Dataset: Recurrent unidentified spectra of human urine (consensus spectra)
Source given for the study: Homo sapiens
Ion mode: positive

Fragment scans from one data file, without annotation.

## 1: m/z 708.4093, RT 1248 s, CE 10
656.3021: 2%
595.3495: 100%
503.7008: 2%
497.8160: 2%
497.2271: 2%
421.0967: 2%
349.9183: 2%
180.7977: 2%
83.0855: 5%

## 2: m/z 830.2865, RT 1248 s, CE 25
389.1225: 20%
232.1042: 7%
231.1010: 100%
225.0904: 6%
186.0988: 6%
185.0954: 82%
129.1015: 6%
120.0802: 6%
110.0705: 4%
86.0958: 7%
84.0802: 7%
84.0436: 5%
72.0800: 3%
70.0644: 6%

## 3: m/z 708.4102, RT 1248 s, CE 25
686.6199: 3%
598.1609: 2%
595.3504: 100%
543.1656: 2%
518.4315: 3%
479.9204: 3%
470.2661: 86%
416.2296: 3%
345.1816: 28%
303.3249: 2%
298.7263: 3%
245.2371: 3%
166.8501: 3%
105.8659: 3%

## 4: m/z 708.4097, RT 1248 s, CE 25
670.2167: 3%
656.4595: 3%
595.3501: 100%
470.2659: 25%
303.2329: 3%
299.0520: 3%
239.7256: 3%
145.1107: 2%
114.0662: 3%

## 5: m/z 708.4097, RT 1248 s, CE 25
670.3080: 5%
645.1599: 4%
595.3495: 100%
566.7064: 5%
479.2768: 6%
470.2654: 22%
448.1343: 6%
419.2860: 5%
345.1817: 6%
302.7178: 5%
202.2551: 5%
196.8316: 5%
162.8558: 5%
85.1006: 6%

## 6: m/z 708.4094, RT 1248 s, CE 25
704.8851: 4%
671.1274: 4%
642.6770: 4%
595.3501: 100%
593.8376: 4%
516.3904: 5%
473.7835: 4%
470.2656: 18%
416.2331: 4%
376.0662: 5%
282.7883: 4%
226.0674: 4%
114.0664: 4%
60.9974: 4%

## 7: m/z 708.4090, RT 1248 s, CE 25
697.7496: 3%
595.3500: 100%
523.4229: 3%
470.2657: 25%
416.2300: 5%
378.8855: 3%
180.1022: 4%
159.0802: 3%
114.0664: 3%
54.0138: 3%

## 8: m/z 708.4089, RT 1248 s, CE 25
639.1237: 3%
595.4060: 4%
595.3495: 100%
489.9520: 4%
470.2654: 28%
416.2312: 3%
394.2445: 3%
368.1337: 3%
364.4275: 3%
305.1861: 3%
202.0674: 3%
149.1370: 3%
95.0684: 3%
79.0293: 3%

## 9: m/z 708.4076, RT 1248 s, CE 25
618.4426: 3%
595.3482: 100%
592.3172: 3%
560.1241: 3%
470.2653: 22%
303.2310: 3%
267.0253: 3%
231.1172: 3%
224.2142: 3%
193.8895: 3%
185.0957: 3%
178.2280: 5%
148.9538: 3%
67.9842: 3%

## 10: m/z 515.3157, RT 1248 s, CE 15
515.3160: 100%
474.1316: 2%
455.1987: 2%
419.0784: 2%
383.2950: 3%
339.2526: 3%
339.2157: 2%
339.1575: 3%
321.2440: 3%
284.2156: 2%
235.1688: 2%
178.2293: 2%
132.0098: 2%
114.0663: 2%

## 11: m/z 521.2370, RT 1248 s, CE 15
468.8374: 4%
361.2009: 10%
359.1709: 9%
346.2402: 6%
346.2080: 100%
346.1459: 45%
345.2046: 33%
343.1913: 19%
328.2314: 4%
311.2225: 7%
270.9867: 4%
185.0813: 7%
163.9821: 4%
114.0664: 4%

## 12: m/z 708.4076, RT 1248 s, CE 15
705.1617: 2%
618.7014: 2%
595.4034: 4%
595.3481: 100%
571.3586: 2%
514.3086: 2%
368.0712: 2%
319.7553: 2%
268.7346: 2%
241.8441: 2%
225.9869: 2%
151.1693: 2%
143.9552: 2%

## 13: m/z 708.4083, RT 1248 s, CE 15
661.8500: 4%
631.4808: 4%
595.3484: 100%
496.1053: 4%
363.1362: 4%
312.8148: 4%
288.1824: 4%
268.0745: 3%
188.8238: 4%
178.2258: 15%
96.0680: 4%
90.9817: 4%
84.9644: 4%
77.9878: 4%

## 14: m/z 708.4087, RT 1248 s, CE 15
626.2881: 6%
595.3481: 100%
592.3254: 6%
541.7042: 6%
419.2917: 6%
406.9241: 6%
405.3261: 5%
400.4725: 5%
391.6889: 6%
353.1519: 6%
299.7342: 5%
262.7621: 6%
113.0065: 5%
80.9568: 6%

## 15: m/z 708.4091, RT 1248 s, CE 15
595.3499: 100%
178.2277: 4%
106.0965: 2%

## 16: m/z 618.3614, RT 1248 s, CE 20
618.3613: 100%

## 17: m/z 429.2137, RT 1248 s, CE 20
407.1216: 26%
389.1115: 43%
361.1166: 8%
345.1216: 12%
343.1057: 23%
315.1110: 24%
304.1183: 22%
255.0893: 9%
253.1796: 18%
253.1421: 14%
235.1699: 14%
217.1591: 100%
176.9696: 32%
163.1120: 29%

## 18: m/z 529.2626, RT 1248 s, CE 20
529.2639: 27%
371.2103: 2%
353.2679: 3%
353.2301: 100%
353.2038: 4%
353.1727: 4%
353.1366: 4%
353.1036: 2%
300.2403: 3%
134.0446: 2%

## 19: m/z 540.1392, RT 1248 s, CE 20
540.1398: 38%
499.1855: 4%
499.1127: 4%
406.1190: 6%
405.1361: 5%
382.1183: 14%
364.2817: 11%
364.2526: 11%
364.1091: 100%
363.2506: 9%
363.1104: 7%
346.2737: 5%
208.0139: 26%
207.0159: 5%

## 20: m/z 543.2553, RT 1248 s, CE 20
543.2543: 6%
367.2819: 100%
367.2458: 11%
367.2121: 6%
367.1887: 7%
367.1541: 11%
307.2268: 6%
307.1905: 31%
289.1798: 99%
200.1363: 9%
199.1330: 19%
191.1067: 9%
151.0753: 15%
61.0396: 8%

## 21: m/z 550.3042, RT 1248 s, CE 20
550.3065: 28%
468.1559: 4%
468.1173: 9%
374.2722: 100%
374.2380: 12%
373.2351: 3%
357.2460: 44%
339.2353: 30%
329.2144: 9%
279.2318: 4%
261.2209: 4%
238.9431: 3%
237.9454: 4%
89.0596: 3%

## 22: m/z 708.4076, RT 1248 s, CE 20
674.3417: 2%
595.3483: 100%
411.6789: 3%
394.9283: 2%
384.0656: 2%
381.9883: 2%
374.4479: 3%
243.8646: 2%
199.7974: 3%
162.9118: 2%
90.0384: 2%
86.0256: 2%

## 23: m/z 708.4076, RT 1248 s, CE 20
595.3478: 100%
594.3309: 5%
588.8801: 5%
477.4668: 4%
336.7414: 4%
266.8002: 4%
263.7405: 5%
262.1498: 3%
259.0886: 4%
114.0660: 6%
102.9032: 4%
71.0514: 2%
64.9346: 4%
59.9537: 3%

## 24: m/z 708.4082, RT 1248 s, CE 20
706.2512: 2%
602.4921: 2%
595.3486: 100%
514.5231: 2%
501.2998: 2%
404.2181: 6%
360.0757: 2%
247.8209: 3%
180.1021: 4%
116.0913: 2%
88.8647: 2%
83.0854: 4%

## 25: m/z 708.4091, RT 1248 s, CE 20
595.3498: 100%
470.2645: 3%
416.2297: 3%
178.2252: 2%

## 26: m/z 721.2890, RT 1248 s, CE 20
523.1337: 6%
463.1113: 34%
461.1320: 16%
449.1326: 65%
431.1233: 7%
430.1368: 9%
407.1217: 48%
389.1110: 100%
361.1157: 7%
343.1050: 12%
315.1105: 9%
304.9799: 6%
250.9703: 7%
83.0856: 7%

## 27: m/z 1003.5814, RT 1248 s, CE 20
858.3224: 4%
642.2568: 5%
609.9870: 5%
589.7048: 5%
531.8409: 5%
502.2956: 100%
415.1519: 5%
350.3383: 5%
321.1798: 5%
299.1575: 5%
291.2073: 4%
197.8508: 5%
163.8347: 4%
94.9616: 5%

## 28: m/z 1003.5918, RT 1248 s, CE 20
980.5358: 6%
930.6563: 7%
920.6037: 6%
815.8478: 7%
759.9683: 7%
693.6221: 7%
502.2951: 100%
459.2056: 7%
439.6956: 7%
421.4593: 6%
343.0381: 6%
308.0316: 7%
178.2279: 16%
67.0941: 6%

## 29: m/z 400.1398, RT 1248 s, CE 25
400.1395: 17%
395.2102: 2%
224.1074: 3%
107.0494: 100%
85.0287: 2%

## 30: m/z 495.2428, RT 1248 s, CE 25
495.2421: 100%
450.9450: 1%
425.1429: 1%
387.3463: 1%
345.0180: 1%
301.1838: 1%
295.8142: 1%
295.7538: 1%
284.0219: 1%
276.1274: 1%
225.2749: 1%
153.1143: 1%
139.8337: 1%

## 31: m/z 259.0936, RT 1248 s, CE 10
259.0938: 100%
223.1688: 1%
219.1012: 1%

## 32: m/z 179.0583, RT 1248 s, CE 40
173.0947: 25%
156.0424: 18%
147.0373: 53%
145.1001: 5%
142.0452: 38%
138.0319: 5%
137.0349: 6%
133.0399: 14%
128.0297: 100%
119.0246: 35%
118.0769: 4%
117.0692: 5%
105.0331: 11%
56.9652: 26%

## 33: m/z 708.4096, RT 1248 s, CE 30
643.8364: 3%
595.3498: 71%
470.2657: 100%
461.7421: 3%
435.0628: 3%
363.1995: 3%
345.1808: 9%
344.1724: 3%
343.1662: 4%
323.7677: 3%
303.1703: 3%
270.3121: 4%
259.1500: 3%
114.0664: 3%

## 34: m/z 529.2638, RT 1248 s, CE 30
529.2695: 5%
382.1563: 2%
371.2125: 4%
353.2703: 3%
353.2306: 100%
353.2015: 5%
353.1757: 5%
335.2216: 2%
335.1883: 3%
325.0123: 2%
300.2408: 2%
282.2298: 4%
256.2152: 4%
185.0968: 2%

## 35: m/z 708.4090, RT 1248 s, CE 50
470.2648: 9%
345.1809: 100%
344.1717: 6%
343.1652: 4%
303.1712: 3%
285.1594: 5%
199.0717: 3%
180.1016: 6%
178.0863: 4%
166.0865: 19%
126.0911: 4%
114.0663: 3%
83.0856: 3%
55.0542: 4%

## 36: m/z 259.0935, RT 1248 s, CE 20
259.0936: 100%
223.1686: 1%
219.1010: 3%

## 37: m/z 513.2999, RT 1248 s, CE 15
513.2997: 100%
337.2357: 1%
333.2064: 2%
144.1019: 1%

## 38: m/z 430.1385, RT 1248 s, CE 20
412.2852: 20%
407.1218: 64%
389.1112: 100%
387.0955: 17%
361.1160: 19%
345.1212: 28%
343.1055: 50%
337.2532: 16%
315.1106: 49%
285.0999: 20%
255.0894: 26%
206.9801: 19%
188.9696: 30%
176.9695: 87%

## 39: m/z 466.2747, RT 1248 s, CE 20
466.2747: 100%
171.1172: 1%

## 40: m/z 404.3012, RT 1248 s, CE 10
404.3011: 100%
386.2009: 1%

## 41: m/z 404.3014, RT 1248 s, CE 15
404.3012: 100%
225.1851: 1%
207.1745: 1%

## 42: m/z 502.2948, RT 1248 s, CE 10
502.2950: 100%
484.2841: 1%

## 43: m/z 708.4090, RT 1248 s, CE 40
595.3497: 3%
470.2654: 92%
345.1811: 100%
344.1717: 4%
303.1705: 2%
180.1020: 6%
166.0864: 7%
126.0913: 4%
114.0662: 3%

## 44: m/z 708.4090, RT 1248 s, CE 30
595.3494: 74%
470.2653: 100%
345.1811: 10%
180.1018: 2%
114.0661: 3%

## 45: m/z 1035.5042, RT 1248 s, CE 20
547.1702: 51%
529.1591: 24%
505.1595: 16%
487.1489: 88%
469.1388: 12%
459.1539: 24%
445.1383: 85%
443.1590: 25%
431.1590: 75%
417.1434: 23%
412.1649: 10%
407.1592: 25%
389.1484: 100%
371.1377: 37%

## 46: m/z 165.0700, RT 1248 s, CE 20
165.0702: 100%

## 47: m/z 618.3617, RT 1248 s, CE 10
618.3610: 100%
618.2373: 1%

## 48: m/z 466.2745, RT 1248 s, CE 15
466.2744: 100%

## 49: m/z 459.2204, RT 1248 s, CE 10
459.2202: 100%
283.1881: 9%

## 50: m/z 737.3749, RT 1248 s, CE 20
433.1971: 5%
305.1862: 29%
293.1864: 5%
180.1021: 100%

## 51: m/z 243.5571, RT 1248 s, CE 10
241.0544: 9%
232.9968: 9%
232.0491: 100%
231.1016: 10%
223.0438: 35%
202.9727: 4%
201.0487: 5%
190.9862: 9%
186.0991: 4%
185.0959: 32%
172.9754: 6%
170.9962: 7%
160.9641: 6%
98.9748: 4%

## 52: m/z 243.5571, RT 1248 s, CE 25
231.1016: 6%
225.1274: 7%
197.1324: 5%
190.9861: 11%
186.0992: 11%
185.0959: 100%
183.1166: 5%
172.9757: 7%
170.9962: 7%
160.9641: 5%
128.9855: 5%
116.9855: 14%
98.9749: 27%
56.9642: 8%

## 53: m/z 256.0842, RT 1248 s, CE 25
256.0842: 9%
220.1038: 12%
219.1005: 35%
193.0527: 11%
192.1091: 19%
191.1057: 100%
175.0422: 8%
173.0954: 5%
164.0780: 3%
163.0745: 29%
146.1038: 3%
145.1006: 24%
117.0695: 4%
56.9651: 6%

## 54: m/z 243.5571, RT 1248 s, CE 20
232.9967: 7%
231.1015: 16%
225.1272: 8%
197.1322: 5%
190.9861: 17%
189.0068: 8%
186.0992: 12%
185.0959: 100%
172.9754: 8%
170.9962: 12%
160.9640: 7%
116.9854: 10%
98.9748: 22%
56.9641: 8%

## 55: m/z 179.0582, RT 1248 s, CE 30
173.0947: 18%
156.0424: 64%
147.0373: 100%
142.0452: 60%
138.0320: 9%
137.0349: 4%
133.0400: 20%
128.0298: 81%
124.0346: 3%
119.0246: 28%
117.0692: 4%
110.0193: 3%
105.0331: 21%
56.9651: 19%

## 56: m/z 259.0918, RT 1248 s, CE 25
259.0919: 100%
223.1309: 1%
219.0996: 1%
205.1205: 1%
199.1315: 1%
187.1103: 1%
181.1207: 4%
163.1104: 1%
156.1370: 1%
145.1000: 1%
135.1158: 2%
114.1271: 2%

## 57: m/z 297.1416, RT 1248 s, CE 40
61.0399: 100%
60.0447: 3%

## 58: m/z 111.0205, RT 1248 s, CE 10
111.0208: 16%
101.0125: 3%
100.0117: 100%
95.0126: 2%
91.0063: 46%
88.0236: 11%
88.0047: 54%
79.0183: 22%
78.9994: 10%
70.0130: 5%
69.9941: 2%
68.0079: 3%

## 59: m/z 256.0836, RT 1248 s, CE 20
256.0835: 16%
220.1032: 21%
219.0998: 47%
193.0521: 6%
192.1084: 24%
191.1051: 100%
175.0417: 3%
173.0948: 4%
164.0774: 3%
163.0740: 20%
146.1034: 2%
145.1001: 13%
117.0691: 3%
56.9651: 3%

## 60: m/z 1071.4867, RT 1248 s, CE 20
510.1311: 2%
487.1155: 11%
469.1052: 100%
348.9748: 9%
330.9646: 13%
271.2058: 5%

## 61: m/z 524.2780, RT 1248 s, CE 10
524.2774: 100%
483.1300: 1%

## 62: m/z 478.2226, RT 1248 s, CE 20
478.2224: 100%
418.1471: 1%
409.1180: 1%
391.1060: 3%
302.2199: 2%
302.1801: 2%
298.9708: 1%
285.2065: 1%
267.1956: 5%
249.1850: 5%
201.0465: 5%
182.1177: 24%
153.1277: 1%
133.0860: 1%

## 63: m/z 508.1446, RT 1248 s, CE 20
485.1656: 10%
485.1302: 4%
467.1553: 19%
467.1185: 100%
462.1133: 18%
444.1020: 72%
426.0915: 23%
387.1615: 5%
332.1860: 23%
237.9457: 47%
232.9750: 4%
214.9647: 20%
214.9296: 25%
213.9696: 4%

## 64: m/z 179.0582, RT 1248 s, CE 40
173.0947: 26%
156.0425: 8%
147.0373: 31%
145.1000: 6%
142.0452: 26%
138.0321: 4%
137.0349: 6%
133.0401: 10%
128.0298: 100%
119.0246: 36%
118.0770: 5%
117.0692: 5%
105.0331: 15%
56.9652: 30%

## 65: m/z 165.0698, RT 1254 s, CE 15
165.0698: 100%

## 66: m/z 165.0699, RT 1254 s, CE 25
165.0697: 100%

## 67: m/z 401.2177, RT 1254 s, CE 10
401.2207: 89%
378.1126: 100%
361.9846: 22%
360.1015: 65%
357.2319: 21%
329.8695: 23%
273.2788: 21%
255.9864: 21%
247.2897: 21%
243.1962: 32%
225.1852: 70%
207.1745: 53%
178.2281: 59%
110.9830: 21%

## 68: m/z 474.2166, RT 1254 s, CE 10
474.2174: 100%
456.1190: 12%
451.0694: 7%
433.0610: 7%
432.2502: 8%
414.1093: 19%
340.1097: 20%
298.1849: 36%
298.0985: 14%
281.1574: 11%
281.0853: 11%
280.0882: 52%
279.0897: 12%
263.1651: 6%

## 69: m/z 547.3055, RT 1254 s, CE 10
547.3056: 100%
542.2109: 4%
524.1990: 2%
495.5169: 2%
487.1427: 2%
459.7150: 3%
459.2131: 4%
418.2638: 2%
368.2794: 12%
360.1476: 2%
336.2238: 2%
293.8279: 2%
268.1479: 2%
178.2245: 3%

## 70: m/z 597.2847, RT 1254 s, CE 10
597.2845: 100%
538.2106: 2%
537.2956: 2%
484.5750: 2%
476.6524: 2%
421.2534: 2%
361.9662: 2%
361.2006: 4%
349.2463: 2%
222.0971: 4%
205.0900: 6%
204.0869: 20%
178.2253: 6%
162.1120: 2%

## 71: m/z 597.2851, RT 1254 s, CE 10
597.2867: 100%
527.0993: 4%
470.5432: 3%
369.1596: 4%
361.2018: 4%
305.1890: 3%
297.1729: 4%
235.8348: 4%
206.7595: 3%
205.0904: 6%
204.0872: 22%
181.8818: 2%
114.0664: 4%
95.1146: 2%

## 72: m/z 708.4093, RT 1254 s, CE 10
631.6271: 2%
595.3499: 100%
522.2159: 2%
452.9650: 2%
441.9808: 2%
396.3224: 2%
366.9239: 2%
277.8482: 2%
268.7985: 2%
223.8270: 2%
149.0554: 2%
69.8957: 2%

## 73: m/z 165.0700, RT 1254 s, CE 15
165.0698: 100%

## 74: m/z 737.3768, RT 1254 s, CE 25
305.1865: 6%
293.1869: 5%
180.1023: 100%

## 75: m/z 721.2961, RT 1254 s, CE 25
463.1118: 18%
449.1324: 22%
430.1382: 8%
407.1214: 37%
389.1112: 100%
361.1169: 15%
343.1060: 19%
315.1102: 8%
304.9808: 7%
292.9814: 8%
285.1002: 8%
188.9693: 7%
176.9698: 13%
83.0859: 15%

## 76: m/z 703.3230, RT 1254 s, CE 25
547.1665: 18%
487.1492: 24%
459.1538: 17%
445.1392: 56%
431.1605: 25%
407.1605: 20%
389.1488: 100%
371.1385: 66%
343.1435: 65%
325.1336: 25%
232.9974: 25%
214.9867: 18%
186.9918: 17%
83.0858: 20%

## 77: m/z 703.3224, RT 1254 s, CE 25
487.1497: 11%
459.1542: 16%
445.1391: 58%
431.1597: 17%
412.1651: 6%
407.1595: 14%
389.1490: 100%
371.1386: 63%
343.1433: 32%
329.1285: 7%
325.1317: 17%
311.1169: 8%
214.9865: 6%
83.0856: 11%

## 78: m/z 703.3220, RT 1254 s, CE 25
487.1491: 15%
459.1538: 20%
445.1384: 59%
431.1586: 16%
427.1274: 9%
417.1422: 8%
407.1594: 15%
389.1484: 100%
371.1378: 56%
353.1255: 8%
343.1427: 39%
329.1273: 14%
325.1321: 17%
232.9965: 8%

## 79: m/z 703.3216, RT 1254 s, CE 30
459.1538: 10%
445.1381: 45%
431.1589: 9%
407.1589: 16%
389.1483: 100%
371.1377: 78%
343.1428: 80%
329.1271: 17%
325.1321: 41%
311.1166: 13%
306.9972: 10%
232.9968: 25%
214.9862: 16%
186.9912: 13%

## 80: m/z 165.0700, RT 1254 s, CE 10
165.1273: 1%
165.0907: 3%
165.0700: 100%

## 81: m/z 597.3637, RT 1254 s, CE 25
597.3555: 60%
538.5895: 6%
477.2795: 6%
472.2704: 45%
471.2681: 20%
421.2544: 7%
403.3209: 16%
385.3098: 100%
367.2982: 32%
349.2887: 16%
323.2733: 8%
253.1951: 7%
205.0156: 6%
129.0907: 10%

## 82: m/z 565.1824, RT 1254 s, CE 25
489.1956: 3%
463.1488: 12%
461.1993: 4%
449.2003: 12%
445.1390: 100%
431.1603: 4%
389.2292: 3%
389.1481: 14%
371.1375: 7%
306.9985: 3%
233.0699: 6%
232.9971: 7%
178.2281: 6%
83.0856: 6%

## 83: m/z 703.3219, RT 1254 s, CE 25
487.1490: 14%
459.1543: 15%
445.1385: 55%
431.1592: 20%
427.1277: 8%
407.1593: 17%
389.1486: 100%
371.1380: 67%
343.1431: 36%
329.1274: 10%
325.1325: 20%
311.1168: 8%
232.9970: 11%
214.9864: 8%

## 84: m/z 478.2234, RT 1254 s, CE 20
478.2234: 100%
455.1979: 1%
330.1709: 2%
284.2458: 6%
283.2424: 1%
267.1963: 5%
249.1854: 6%
231.1749: 4%
200.1285: 9%
182.1179: 36%
168.1023: 1%
141.0185: 1%
132.0771: 11%
112.0758: 1%

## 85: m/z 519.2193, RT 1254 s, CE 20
519.2202: 100%
501.1635: 2%
403.1572: 2%
343.2663: 4%
343.1881: 63%
343.1489: 2%

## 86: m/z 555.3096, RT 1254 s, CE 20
555.3097: 100%
380.2767: 59%
379.2433: 5%
378.2303: 3%
334.2092: 3%
333.2056: 25%
231.1738: 2%
203.1789: 4%
189.1632: 3%
144.1013: 2%
130.0493: 7%
114.0653: 2%
85.0279: 6%
60.0801: 2%

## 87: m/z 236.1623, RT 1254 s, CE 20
236.1624: 100%
213.0799: 1%
213.0432: 1%
208.0577: 2%
208.0144: 1%
190.0470: 2%
171.9446: 3%
139.0516: 1%
115.9642: 2%

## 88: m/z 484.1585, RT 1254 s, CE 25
466.2743: 3%
428.0573: 4%
355.0789: 4%
322.0979: 3%
308.1913: 5%
308.1258: 100%
264.1360: 46%
252.0513: 3%
167.0856: 18%

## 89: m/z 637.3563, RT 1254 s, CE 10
637.3558: 100%
461.3237: 15%

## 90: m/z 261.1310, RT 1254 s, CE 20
261.1836: 3%
261.1311: 100%

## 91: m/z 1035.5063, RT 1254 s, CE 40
389.1490: 50%
371.1389: 39%
343.1436: 100%
329.1277: 17%
325.1327: 53%
311.1175: 16%
301.1328: 18%
285.1378: 20%
232.9975: 41%
214.9865: 21%
205.0021: 16%
190.9868: 30%
186.9917: 39%
158.9965: 20%
